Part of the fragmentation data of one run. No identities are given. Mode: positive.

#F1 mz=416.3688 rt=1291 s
  297.2785	100
  416.3697	90
  298.2815	14
  302.0973	9
  107.0813	6
  363.2904	4
  113.1007	4
  100.0743	4
  295.2065	3
  279.1656	3
  291.2062	3
  271.0840	3
  265.1906	2
  133.0771	2
  299.1089	2
  280.2278	2
  259.1048	2
  301.2075	2
  315.0652	2
  401.3166	2
  399.2130	2
  97.0254	2
  109.1081	2
  345.2715	2
  384.1775	2
  397.2380	2
  101.0359	2
  362.2923	2
  130.0569	2
  337.2479	2
  398.3063	2
  361.1493	2
  390.1641	2
  115.0577	2
  262.1447	2
  273.1379	2

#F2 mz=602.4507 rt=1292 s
  585.4213	100
  602.4435	95
  586.4277	31
  459.2885	16
  564.4001	14
  403.2707	11
  541.3923	10
  583.3906	10
  101.0536	9
  333.1945	9
  587.4101	8
  582.4099	7
  497.3532	7
  309.1993	6
  599.4078	6
  600.3801	6
  472.2216	6
  393.2806	5
  586.2254	5
  515.2754	5
  315.1846	4
  566.4113	4
  498.3540	4
  537.3879	4
  293.1512	4
  505.2292	4
  356.1873	4
  289.1638	4
  415.4221	4
  390.1733	3
  555.4222	3
  453.3372	3
  554.3869	3
  572.4280	3
  95.0528	3
  286.0845	3

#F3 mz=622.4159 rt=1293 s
  487.2910	100
  102.0857	84
  576.3836	81
  413.2730	77
  367.2319	73
  315.1851	72
  404.2998	70
  444.2186	68
  282.0940	63
  453.2792	61
  620.4234	61
  330.2066	60
  334.2200	60
  382.1735	60
  590.3480	60
  428.3275	59
  438.3474	58
  449.1936	58
  273.1506	57
  461.1867	56
  478.2284	55
  109.0966	51
  127.0990	51
  263.1081	51
  323.1604	51
  564.3942	51
  427.1637	50
  446.3073	50
  397.3937	49
  103.0694	48
  276.1653	47
  328.3166	47
  509.3532	47
  520.4893	47
  404.1507	46
  587.3064	46

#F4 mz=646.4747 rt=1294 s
  646.4710	100
  629.4489	57
  630.4680	33
  644.4001	15
  503.3040	12
  626.4511	11
  631.4353	10
  353.2231	10
  105.0771	9
  309.1938	9
  612.3858	9
  333.1925	9
  371.3139	8
  519.3508	7
  585.3917	7
  394.2891	7
  317.2036	7
  338.1718	6
  350.2528	6
  383.1008	6
  294.0680	6
  429.3607	6
  489.3223	6
  265.1537	6
  346.2164	6
  108.0847	6
  410.4579	6
  609.3985	6
  107.0828	6
  271.0296	6
  632.4355	6
  421.3208	5
  319.2249	5
  402.1916	5
  643.5333	5
  94.0614	5

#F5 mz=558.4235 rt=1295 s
  541.3923	100
  415.2596	20
  542.4013	19
  521.3388	14
  371.2209	7
  520.3374	7
  453.3408	6
  555.3137	6
  309.1869	6
  497.3609	5
  539.3659	5
  421.3237	5
  400.2042	4
  325.1533	4
  120.0948	4
  353.2117	4
  398.2430	4
  556.2789	4
  393.2784	4
  283.1898	3
  556.4222	3
  351.1007	3
  541.5879	3
  123.0908	3
  127.1446	3
  391.2921	3
  425.2971	3
  540.4028	3
  379.1662	3
  461.2789	3
  475.3503	3
  133.0815	3
  303.2555	3
  443.0852	3
  134.0916	3
  337.2831	3

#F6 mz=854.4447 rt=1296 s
  854.4427	100
  421.3368	26
  317.2227	21
  838.5652	19
  411.4671	18
  460.3367	18
  530.3439	18
  360.1258	18
  432.2894	18
  574.2158	18
  97.0280	17
  446.2690	17
  295.2601	16
  341.2661	16
  396.0204	16
  519.3375	16
  276.1078	15
  509.9060	15
  522.2059	15
  100.0775	15
  295.0924	15
  419.2678	15
  422.3419	14
  470.3070	14
  358.3549	14
  444.2760	14
  487.2877	14
  561.2878	14
  366.2888	14
  417.2708	14
  513.2598	14
  466.2925	13
  657.3590	13
  284.0760	13
  433.2346	13
  483.2962	13

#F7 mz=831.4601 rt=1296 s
  415.3007	100
  416.3042	65
  417.3026	26
  398.2919	18
  397.2818	16
  508.3815	11
  490.3442	9
  145.0474	8
  507.3528	8
  541.3440	8
  326.0946	7
  399.3725	7
  538.3374	6
  313.2186	6
  817.4865	6
  109.0347	6
  505.3194	6
  520.3478	6
  637.4043	6
  125.1221	5
  393.3054	5
  154.1307	5
  461.3424	5
  471.3146	5
  537.3414	5
  564.2935	5
  123.1154	5
  347.1692	5
  356.1083	5
  384.0973	5
  401.2619	5
  97.0232	5
  391.3172	5
  537.0665	5
  659.2088	5
  442.2012	4

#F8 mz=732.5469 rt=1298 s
  732.5435	100
  715.5160	30
  291.2150	14
  716.5181	13
  349.2520	11
  407.3015	9
  465.3470	8
  437.2918	6
  730.4658	5
  367.2637	5
  425.3022	4
  523.3723	4
  292.2281	4
  117.0875	4
  350.2534	4
  440.1279	3
  115.0743	3
  295.2355	3
  317.2083	3
  277.2172	3
  441.2125	3
  401.2952	2
  466.3284	2
  484.3398	2
  541.4020	2
  341.1429	2
  524.3933	2
  421.3257	2
  582.4467	2
  359.2253	2
  408.2858	2
  277.1359	2
  717.5529	2
  330.1460	2
  438.2776	2
  483.3788	2

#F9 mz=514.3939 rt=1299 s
  497.3680	100
  514.3893	41
  371.2302	34
  498.3729	28
  327.2009	19
  512.3668	17
  101.0609	14
  283.1722	11
  453.3441	8
  317.2154	8
  479.3377	8
  117.0888	8
  423.3472	8
  441.3229	7
  133.0818	6
  409.3113	6
  438.2334	6
  307.2050	6
  337.2431	6
  481.2358	6
  471.3380	6
  283.3015	6
  293.2259	5
  105.0587	5
  269.2655	5
  500.7991	5
  368.2500	5
  272.2048	5
  477.3240	5
  341.1606	5
  98.0254	4
  458.4106	4
  499.3548	4
  171.1729	4
  319.2506	4
  180.1011	4

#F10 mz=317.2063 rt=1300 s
  317.2065	100
  105.0552	7
  284.0843	7
  283.2178	6
  110.0789	5
  281.2535	5
  300.1739	5
  97.1063	5
  104.0718	5
  275.1510	5
  109.0911	5
  315.2467	5
  96.0845	4
  271.0803	4
  299.0954	4
  308.6947	4
  120.0397	4
  270.2013	3
  298.1735	3
  93.0657	3
  315.1429	2
  288.3564	1

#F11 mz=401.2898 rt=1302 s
  296.2935	100
  297.2961	39
  383.2772	26
  384.2753	9
  95.0800	8
  298.2956	5
  109.0305	4
  97.0231	3
  109.0978	3
  127.0346	2
  145.0443	2
  99.0348	2
  98.0271	2
  97.0945	1
  309.2785	1
  341.3724	1
  283.2565	1
  296.8629	1
  399.3654	1
  99.1005	1
  296.0568	1
  113.1077	1
  382.2912	1

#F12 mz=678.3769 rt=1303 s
  678.3759	100
  403.2914	8
  515.3190	7
  402.2936	6
  404.2975	4
  516.3375	4
  676.5376	2
  97.0200	2
  517.3336	2
  676.7575	2
  385.2671	2
  386.2933	2

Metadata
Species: Bacteria (unidentified marine isolate)
MS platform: micrOTOF-Q II
Study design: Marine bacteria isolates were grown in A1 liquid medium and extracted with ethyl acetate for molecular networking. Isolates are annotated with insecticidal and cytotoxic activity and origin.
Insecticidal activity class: C
Medium: A1 liquid medium
Method: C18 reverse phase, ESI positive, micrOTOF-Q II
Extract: ethyl acetate
Material: bacterial culture extract
Dataset: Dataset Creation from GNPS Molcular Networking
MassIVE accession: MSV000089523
